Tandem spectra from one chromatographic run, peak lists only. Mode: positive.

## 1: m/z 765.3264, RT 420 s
154.9692 (357), 226.1069 (331), 309.2835 (285), 423.2593 (292), 428.3099 (298), 464.2539 (331), 473.9816 (285), 479.7088 (344), 495.1466 (318), 644.7607 (376), 645.4541 (999), 646.4581 (636), 665.4747 (298), 685.5051 (428), 730.9313 (292), 731.4264 (285), 747.6936 (357), 763.4683 (331)

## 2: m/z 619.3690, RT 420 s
119.0884 (699), 295.7035 (500), 344.2571 (557), 364.7115 (785), 415.2529 (557), 451.9622 (714), 472.3411 (514), 489.3673 (514), 532.3241 (557), 547.4713 (543), 551.8474 (643), 557.8519 (671), 565.5109 (528), 569.7447 (714), 596.3192 (842), 597.3400 (999), 617.3669 (571), 619.3602 (557)

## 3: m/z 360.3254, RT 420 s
91.0562 (628), 107.9670 (483), 140.0691 (709), 175.0883 (676), 188.8373 (709), 190.0452 (435), 206.0976 (483), 208.8636 (902), 256.0025 (999), 267.2708 (580), 268.2986 (515), 298.9598 (645), 315.1943 (741), 330.6846 (854), 338.7924 (580), 341.3024 (628), 342.3067 (419), 358.3699 (451)

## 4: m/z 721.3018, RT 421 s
119.0212 (589), 155.0784 (430), 212.9906 (520), 236.8788 (400), 353.2878 (400), 378.9084 (480), 415.9063 (400), 527.3775 (400), 532.3337 (550), 557.4200 (570), 601.4292 (999), 602.4406 (400), 617.4178 (400), 641.4709 (440), 664.9106 (470), 695.7869 (420), 710.3126 (410), 718.4983 (670)

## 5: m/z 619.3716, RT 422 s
135.0076 (806), 136.0083 (709), 159.0335 (870), 226.8918 (854), 277.1429 (773), 312.2621 (677), 315.0074 (773), 342.9737 (629), 349.1892 (661), 353.0037 (661), 371.1703 (693), 452.8429 (773), 469.9097 (773), 493.3199 (999), 507.1211 (693), 548.2728 (773), 554.9656 (693), 578.0399 (806)

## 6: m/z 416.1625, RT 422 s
91.0582 (492), 119.0863 (682), 184.8797 (586), 203.1771 (666), 227.2066 (539), 235.2339 (492), 283.2686 (698), 294.0123 (999), 309.1928 (523), 324.3395 (888), 359.0186 (682), 371.2232 (650), 375.2144 (507), 396.1516 (777), 401.1698 (618), 413.2585 (539), 413.3212 (935), 414.2830 (523)

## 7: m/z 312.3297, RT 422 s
94.0291 (636), 135.0447 (999), 166.9671 (981), 171.0987 (927), 173.8033 (600), 185.9583 (763), 236.7933 (727), 242.0894 (291), 277.1465 (581), 283.7011 (945), 301.2493 (708), 305.9927 (563), 310.3593 (818)

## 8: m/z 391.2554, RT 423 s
149.0230 (731), 223.0596 (571), 225.1419 (107), 225.7484 (446), 243.9476 (785), 265.9812 (785), 281.9007 (999), 285.8368 (268), 329.2392 (553), 332.9398 (571), 351.1743 (820), 353.2881 (482), 357.9602 (785), 389.1804 (624), 389.2550 (464), 389.3531 (500)

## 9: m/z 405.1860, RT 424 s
146.8568 (101), 188.1001 (99), 199.9848 (101), 217.2344 (95), 269.3214 (115), 277.2028 (79), 325.2711 (999), 325.8539 (95), 326.2727 (165), 327.2743 (70), 328.2795 (70), 349.1747 (79), 363.2050 (77), 374.2440 (70), 378.3412 (79), 385.2216 (79), 403.2602 (91), 405.1818 (79)

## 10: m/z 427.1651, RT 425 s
154.1703 (666), 185.1505 (533), 216.0773 (999), 246.9059 (749), 259.1999 (632), 303.0652 (533), 304.2372 (516), 309.9317 (699), 311.3003 (849), 322.3108 (533), 324.3289 (566), 336.9018 (666), 340.8103 (566), 356.8578 (549), 382.8816 (649), 384.1832 (583), 425.2742 (816), 425.3600 (966)

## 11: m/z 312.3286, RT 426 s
95.0389 (758), 111.1202 (537), 122.0997 (777), 135.0447 (832), 188.2310 (999), 208.0766 (611), 227.2307 (296), 250.2567 (537), 254.2388 (703), 254.9596 (555), 259.9052 (832), 263.9954 (740), 295.2182 (462), 298.1831 (666), 309.9877 (444), 310.3382 (740)

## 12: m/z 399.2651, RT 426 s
149.1323 (282), 193.1247 (329), 209.0019 (92), 243.1338 (256), 271.0582 (184), 274.1795 (414), 311.2886 (999), 314.9298 (171), 336.2374 (243), 359.7129 (263), 361.2279 (237), 397.1859 (230), 397.3052 (269)

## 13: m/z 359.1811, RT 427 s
184.8880 (536), 190.8171 (87), 216.8826 (347), 221.0699 (565), 251.8332 (579), 267.2810 (521), 301.1353 (492), 316.2273 (463), 317.1728 (753), 318.2085 (304), 336.7815 (391), 340.2156 (695), 341.1706 (521), 357.2603 (565), 357.3280 (999)

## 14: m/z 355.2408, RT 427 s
96.8693 (396), 124.8904 (416), 125.1374 (520), 127.8903 (479), 236.0681 (833), 255.9711 (749), 257.2175 (666), 264.1475 (958), 313.2951 (666), 313.3287 (937), 314.2029 (791), 314.2905 (791), 331.3071 (999), 332.3119 (854), 353.1947 (479), 353.2989 (875)

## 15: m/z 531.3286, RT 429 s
130.1575 (564), 173.0802 (967), 213.1188 (999), 280.8962 (548), 325.0285 (709), 327.1918 (660), 345.3111 (693), 347.2070 (628), 359.2229 (596), 399.0132 (516), 414.3421 (870), 434.9257 (596), 472.1131 (580), 501.5448 (870), 520.0148 (596), 529.0706 (596), 529.2583 (548), 529.3555 (548)

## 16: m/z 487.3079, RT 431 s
117.0734 (606), 157.0848 (639), 177.0876 (573), 227.1859 (753), 253.1994 (655), 282.1415 (688), 284.9529 (639), 341.2370 (983), 347.3033 (786), 354.8873 (753), 400.2502 (852), 401.1704 (933), 406.2362 (999), 467.3558 (590), 475.0056 (606), 480.7958 (671), 485.2957 (688), 485.3427 (606)

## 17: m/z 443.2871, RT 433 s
190.9657 (515), 265.8678 (923), 279.2010 (545), 299.1841 (681), 306.8951 (515), 311.2982 (999), 312.2976 (590), 344.2246 (681), 347.3262 (590), 351.1819 (817), 383.3182 (681), 397.1469 (575), 407.3398 (560), 412.8890 (575), 435.7600 (741), 441.2072 (636), 441.2462 (620), 441.7540 (757)

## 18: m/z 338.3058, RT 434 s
131.0010 (518), 135.0055 (407), 156.9477 (493), 178.1378 (481), 185.1777 (604), 205.1963 (604), 205.9838 (444), 227.2159 (432), 239.2371 (629), 240.2354 (481), 268.2548 (542), 278.2443 (469), 303.3080 (616), 304.3000 (506), 321.3253 (999), 322.3205 (542), 336.2049 (530), 336.3034 (604)

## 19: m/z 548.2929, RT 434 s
134.9986 (666), 178.1298 (823), 253.1013 (646), 343.2175 (823), 359.0267 (842), 375.0916 (705), 404.8056 (705), 434.9090 (881), 486.9898 (744), 488.3609 (842), 523.4327 (803), 529.3543 (783), 533.3634 (744), 537.3553 (999), 544.9239 (725), 545.4225 (979), 546.1370 (881), 546.3621 (999)

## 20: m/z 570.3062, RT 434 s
132.9923 (928), 142.0949 (785), 210.1083 (999), 211.0959 (785), 215.1221 (785), 284.1975 (785), 287.1303 (732), 296.8962 (785), 307.1950 (981), 313.2761 (714), 321.0691 (678), 368.3525 (785), 383.3026 (749), 466.7194 (803), 540.9085 (732), 545.5466 (946), 568.3931 (857), 568.4567 (696)

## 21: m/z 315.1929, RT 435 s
113.0309 (535), 149.9963 (407), 177.0531 (709), 223.8330 (348), 236.9740 (360), 279.8730 (372), 295.1909 (488), 297.2768 (395), 313.2163 (302), 313.2794 (500), 313.3676 (999)

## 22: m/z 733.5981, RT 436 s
135.0054 (187), 301.2182 (175), 315.0076 (179), 378.3316 (999), 379.3423 (569), 494.8641 (175), 547.3552 (187), 674.9393 (175), 689.3545 (195), 709.4120 (203), 719.0218 (207), 722.7350 (279), 725.9592 (175), 729.4270 (267), 731.4305 (267), 731.5353 (171), 731.6483 (171), 731.8959 (183)

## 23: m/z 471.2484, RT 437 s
108.0933 (138), 135.0031 (150), 177.1165 (132), 193.1220 (141), 195.1264 (237), 199.0992 (138), 219.1243 (132), 239.1507 (156), 250.2535 (132), 265.8383 (132), 279.2440 (150), 329.3077 (228), 329.7412 (147), 340.7002 (141), 391.3413 (999), 392.3530 (189), 436.1461 (150), 469.3903 (168)

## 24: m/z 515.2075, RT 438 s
142.9373 (345), 169.8983 (373), 184.0231 (409), 215.1773 (373), 241.2479 (327), 307.1493 (363), 310.8818 (336), 346.2431 (473), 379.1992 (363), 429.2211 (400), 435.3666 (999), 436.3705 (545), 472.0173 (382), 473.2027 (536), 482.8177 (373), 490.2945 (391), 490.7864 (527), 511.8105 (400)

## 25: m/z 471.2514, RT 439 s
133.0883 (491), 139.0795 (368), 177.1086 (368), 185.0855 (464), 267.2028 (421), 276.1534 (456), 278.1876 (377), 285.1474 (394), 299.2355 (491), 352.3311 (377), 391.3337 (999), 392.3397 (377), 429.2005 (500), 438.2861 (535), 438.7849 (438), 446.2654 (394), 468.2764 (447), 469.2623 (377)

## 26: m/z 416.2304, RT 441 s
95.0487 (596), 231.1682 (596), 259.0430 (628), 295.2002 (661), 313.1138 (580), 313.2089 (580), 314.1993 (677), 325.3152 (677), 353.2714 (918), 380.2462 (725), 401.3375 (677), 405.7747 (854), 410.2404 (612), 413.1840 (580), 413.2741 (999), 413.3296 (644), 413.7585 (693), 414.3870 (725)

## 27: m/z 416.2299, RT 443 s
196.0840 (767), 199.1274 (927), 204.9112 (624), 205.1990 (749), 285.2383 (482), 295.1892 (892), 325.3619 (749), 332.9506 (820), 342.2557 (696), 354.2670 (606), 362.2916 (571), 372.2410 (624), 413.2664 (535), 413.3026 (624), 413.3458 (589), 414.3174 (624), 414.3741 (999), 414.4065 (500)

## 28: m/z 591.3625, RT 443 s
135.1210 (185), 183.1254 (165), 209.0854 (173), 254.1374 (161), 276.7624 (193), 298.9534 (165), 305.9579 (197), 327.2923 (177), 327.9839 (232), 396.4134 (161), 410.5025 (193), 411.3629 (999), 412.3629 (574), 429.3707 (303), 544.7053 (181), 568.7058 (283), 588.3146 (201), 589.4255 (503)

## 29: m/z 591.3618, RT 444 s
107.0923 (222), 195.1127 (183), 199.1442 (174), 211.1565 (188), 275.0865 (169), 315.2266 (232), 411.3643 (999), 412.3669 (613), 428.3641 (164), 438.9893 (183), 462.7766 (188), 501.8964 (246), 525.3007 (227), 557.8387 (280), 575.2687 (188), 589.3943 (386), 589.4271 (473), 591.3589 (183)

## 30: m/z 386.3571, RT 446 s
208.0794 (389), 233.0782 (305), 241.7519 (305), 242.0212 (322), 243.9444 (313), 244.8808 (271), 327.3462 (246), 333.3427 (339), 338.3681 (466), 339.3424 (237), 356.8803 (279), 368.3884 (999), 369.3936 (322), 373.4512 (246), 384.2046 (398), 384.2495 (322), 384.3105 (279), 384.3783 (279)

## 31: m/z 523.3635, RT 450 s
113.1346 (796), 135.0054 (536), 153.1615 (593), 221.1497 (999), 222.1421 (593), 283.1817 (753), 283.2621 (579), 326.9899 (550), 327.1969 (608), 385.1981 (492), 389.0821 (622), 479.4001 (565), 480.3155 (492), 489.2491 (825), 498.3495 (565), 503.9715 (637), 505.3483 (608), 521.3208 (550)

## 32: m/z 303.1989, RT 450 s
135.1141 (488), 164.1532 (534), 192.1388 (906), 226.2449 (790), 229.0732 (929), 245.9282 (627), 290.0711 (860), 301.1301 (999)

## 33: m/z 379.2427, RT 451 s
195.0681 (981), 246.8621 (456), 281.8739 (508), 283.1248 (508), 309.9912 (386), 312.1321 (666), 321.1686 (946), 329.1560 (754), 356.2640 (701), 377.2950 (999)

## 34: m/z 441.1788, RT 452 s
123.1176 (806), 127.1644 (672), 131.0441 (576), 142.9357 (576), 151.1011 (922), 173.0799 (749), 197.8293 (538), 248.0955 (500), 303.2764 (634), 306.3163 (979), 353.2468 (999), 371.1627 (595), 376.0822 (769), 406.3600 (941), 415.2290 (672), 425.2682 (500), 432.2772 (826), 439.2994 (884)

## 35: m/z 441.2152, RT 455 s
151.0974 (647), 154.8803 (814), 257.1568 (703), 283.0244 (814), 303.9736 (795), 327.3967 (555), 330.9276 (592), 335.2421 (610), 357.0083 (592), 371.9531 (740), 375.0952 (462), 381.2559 (592), 381.3010 (943), 382.2318 (610), 407.3517 (426), 436.3458 (555), 438.2558 (999), 439.3151 (851)

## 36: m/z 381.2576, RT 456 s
107.9672 (550), 155.0760 (461), 185.9149 (282), 211.0582 (77), 219.8791 (358), 247.1844 (538), 251.2210 (512), 253.9535 (474), 278.7123 (397), 291.8805 (358), 315.0076 (999), 321.0724 (563), 321.2329 (371), 327.2671 (435), 341.3250 (550), 379.2846 (397), 379.3543 (487)

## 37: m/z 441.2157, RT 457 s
273.2774 (402), 304.9770 (444), 329.1095 (625), 358.9207 (680), 371.9567 (666), 381.2946 (999), 398.7423 (639), 428.2816 (83), 429.7035 (208), 436.3622 (222), 438.2369 (694), 439.2181 (416), 439.2245 (389), 439.2407 (597)

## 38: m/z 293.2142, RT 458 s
102.0925 (237), 113.8829 (366), 122.0975 (201), 133.1482 (211), 142.1254 (263), 160.1375 (999), 161.1358 (278), 182.1303 (175), 273.2145 (252), 273.9291 (82), 276.0013 (247)

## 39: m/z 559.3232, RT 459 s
86.0645 (656), 197.1190 (593), 257.8273 (796), 289.1737 (733), 351.2189 (562), 381.2829 (624), 400.9189 (593), 443.2564 (546), 485.2168 (718), 514.1993 (593), 530.4578 (624), 531.0446 (656), 539.3679 (593), 544.9420 (937), 545.2997 (889), 556.8191 (999), 557.3264 (578), 559.3311 (796)

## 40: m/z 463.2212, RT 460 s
126.9871 (180), 150.1399 (171), 201.1597 (207), 277.1031 (149), 278.8450 (252), 313.2896 (166), 324.1388 (252), 331.1517 (171), 375.9393 (180), 381.7724 (194), 383.3148 (999), 384.3197 (653), 385.1470 (166), 385.3271 (203), 387.6936 (144), 420.2314 (171), 449.3138 (207), 460.3777 (261)

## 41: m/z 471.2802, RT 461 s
135.0075 (999), 183.8016 (775), 201.9647 (612), 219.9525 (938), 233.8593 (897), 235.0598 (632), 270.9759 (755), 315.0529 (571), 337.0365 (571), 379.2916 (693), 380.8551 (714), 415.2569 (673), 427.0629 (673), 427.3055 (673), 453.2999 (652), 453.3677 (612), 455.3741 (632), 469.2322 (612)

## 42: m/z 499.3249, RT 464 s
93.0724 (732), 161.1306 (661), 165.0977 (689), 175.1541 (746), 226.9568 (689), 239.2335 (633), 250.1903 (746), 296.9093 (549), 332.8557 (633), 340.1931 (591), 377.2328 (647), 391.0428 (774), 405.3534 (619), 439.3806 (732), 496.5026 (999), 496.8086 (718), 497.2611 (760), 497.3809 (802)

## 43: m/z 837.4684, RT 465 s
237.1053 (877), 237.1697 (684), 267.1569 (999), 293.9882 (771), 298.9220 (719), 307.1420 (701), 316.0074 (771), 319.2062 (701), 362.9238 (666), 466.5335 (789), 508.9687 (666), 530.3104 (841), 554.9183 (666), 594.4692 (736), 702.8010 (684), 714.4443 (736), 753.0630 (877), 835.1487 (719)

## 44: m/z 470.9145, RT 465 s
131.8996 (439), 159.1187 (364), 270.9752 (383), 272.8792 (373), 283.2684 (383), 321.8033 (402), 387.1097 (327), 404.9328 (392), 412.3384 (373), 416.8115 (327), 421.3496 (430), 451.8184 (476), 453.8086 (318), 455.3368 (430), 467.8066 (318), 469.3131 (411), 469.3412 (411), 469.3871 (999)

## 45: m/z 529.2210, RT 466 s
173.0905 (809), 199.0991 (999), 201.0863 (637), 279.1939 (654), 291.6864 (792), 304.7752 (826), 362.3025 (740), 405.0531 (913), 425.3280 (672), 438.3261 (723), 449.3222 (654), 449.3770 (689), 463.1828 (775), 486.2646 (723), 511.7966 (792), 513.3677 (809), 525.8247 (947), 527.4160 (913)

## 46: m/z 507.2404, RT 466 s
133.1022 (118), 140.0903 (142), 237.1514 (132), 249.1056 (90), 274.1826 (187), 315.0002 (146), 370.9478 (111), 373.9741 (146), 375.2027 (132), 383.9606 (142), 427.3383 (999), 428.3499 (194), 437.2436 (142), 449.7905 (166), 467.8071 (125), 479.3169 (118), 500.4169 (97), 505.3613 (156)

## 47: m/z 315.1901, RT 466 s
187.9470 (72), 197.1217 (566), 198.0139 (205), 205.0021 (457), 212.7496 (385), 222.9702 (542), 269.2688 (373), 275.9053 (626), 292.9214 (614), 293.3166 (72), 313.1346 (349), 313.1910 (373), 313.2755 (999), 313.3657 (710)

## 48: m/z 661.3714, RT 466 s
231.7704 (536), 281.8603 (409), 415.0139 (445), 454.3812 (381), 456.3431 (363), 465.2665 (363), 468.8834 (363), 472.4105 (372), 523.3544 (500), 543.3168 (363), 555.2795 (500), 567.1213 (463), 599.3263 (372), 628.9072 (999), 629.4039 (427), 629.8911 (390), 659.5130 (409), 659.7072 (390)

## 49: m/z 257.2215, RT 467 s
117.0905 (806), 137.1339 (684), 147.0860 (526), 147.8447 (754), 176.8810 (754), 177.1695 (526), 187.1732 (999), 193.9858 (403), 202.1886 (806), 215.1978 (648), 237.2313 (614), 255.1931 (684)

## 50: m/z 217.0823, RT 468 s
85.9815 (88), 105.0735 (470), 165.0008 (220), 179.9829 (999), 202.1574 (764), 204.9454 (88)

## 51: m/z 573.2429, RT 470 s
166.0943 (419), 210.1142 (457), 221.1353 (428), 269.2826 (476), 276.1639 (457), 311.2930 (438), 347.1849 (457), 353.0157 (523), 465.2163 (419), 482.8360 (438), 493.4297 (476), 509.0600 (466), 527.9821 (447), 535.3464 (504), 540.3630 (476), 570.3620 (514), 570.8597 (999), 571.3434 (495)

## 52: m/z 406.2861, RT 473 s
107.0717 (565), 169.1962 (631), 175.0649 (421), 178.1165 (565), 195.1252 (999), 205.1022 (644), 239.1447 (500), 255.2712 (657), 266.9623 (447), 306.0728 (421), 324.6875 (618), 349.3012 (670), 360.3218 (434), 361.1487 (592), 361.3323 (539), 364.6514 (775), 367.8237 (605), 404.2611 (552)

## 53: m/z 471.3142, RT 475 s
123.1155 (733), 171.0311 (578), 177.1113 (937), 198.0898 (515), 199.1269 (874), 223.1072 (687), 270.9700 (421), 270.9961 (687), 296.0943 (578), 303.0723 (999), 319.1997 (718), 350.1534 (609), 406.8218 (578), 450.2851 (671), 468.3370 (515), 468.7806 (656), 469.2686 (593), 469.3860 (562)

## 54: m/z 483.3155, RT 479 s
135.0055 (563), 217.1348 (577), 227.1367 (760), 228.1348 (661), 239.2384 (732), 368.2171 (633), 417.4343 (605), 422.3397 (591), 430.7896 (647), 447.4942 (563), 447.8058 (549), 452.2989 (929), 452.7886 (633), 452.8182 (704), 480.8307 (549), 481.2641 (999), 481.4156 (577), 481.8043 (788)

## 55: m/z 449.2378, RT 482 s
147.1149 (283), 172.9989 (208), 194.8376 (312), 201.0724 (237), 221.7923 (214), 226.8649 (271), 254.0644 (225), 300.2243 (277), 379.8506 (375), 381.2953 (999), 381.3473 (329), 382.2953 (277), 403.2653 (231), 428.2282 (266), 428.3764 (312), 446.2823 (277), 447.1108 (294), 447.3377 (341)

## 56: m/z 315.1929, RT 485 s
87.8851 (410), 127.9355 (486), 135.0125 (602), 142.0760 (474), 173.8718 (166), 249.9109 (435), 258.1761 (589), 264.9440 (538), 271.1635 (615), 280.1997 (525), 310.7104 (435), 310.8016 (512), 312.3647 (500), 313.2107 (999), 313.2692 (435)

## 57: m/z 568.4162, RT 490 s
116.9704 (254), 117.0995 (285), 190.0928 (254), 210.1204 (310), 283.1760 (304), 327.1904 (304), 332.7121 (304), 358.3459 (248), 359.0314 (261), 362.9487 (391), 432.8790 (310), 454.3918 (261), 458.0471 (254), 551.4512 (999), 552.4521 (391), 553.4638 (242), 562.9706 (248), 566.6832 (279)

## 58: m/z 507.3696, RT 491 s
117.0931 (452), 133.0868 (589), 177.1149 (734), 178.1197 (350), 221.1416 (341), 224.8412 (444), 278.9393 (333), 283.1747 (999), 284.1749 (316), 313.3171 (324), 315.0016 (333), 357.3329 (393), 402.6716 (435), 450.7934 (393), 472.2484 (401), 504.3130 (324), 504.5454 (324), 505.3560 (461)

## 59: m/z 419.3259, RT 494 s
97.1067 (682), 113.0250 (439), 115.8518 (512), 133.0856 (487), 177.1304 (609), 195.1245 (621), 227.2345 (268), 295.0346 (317), 314.3203 (512), 346.2073 (402), 353.2690 (463), 353.3051 (999), 353.3379 (341), 380.7832 (512), 413.3391 (402), 417.1376 (426), 417.2036 (500), 417.2646 (439)

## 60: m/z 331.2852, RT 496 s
107.0783 (999), 197.1673 (581), 289.1474 (617), 289.2865 (472), 290.1638 (509), 307.9776 (490), 329.0779 (636), 329.1248 (490), 329.1682 (454), 329.2413 (854)

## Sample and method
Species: Homo sapiens
Mass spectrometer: maXis
Preparation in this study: Moist swabs (50% ethanol), extracted in ethanol-water (1:1); reverse-phase C18 LC, ESI positive, Bruker maXis Impact MS/MS.
Sample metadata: clinical group: healthy; method: electrospray ionization (positive), C18 reverse phase, maXis Impact; material: skin swab; extract: ethanol-water (1:1)
Dataset: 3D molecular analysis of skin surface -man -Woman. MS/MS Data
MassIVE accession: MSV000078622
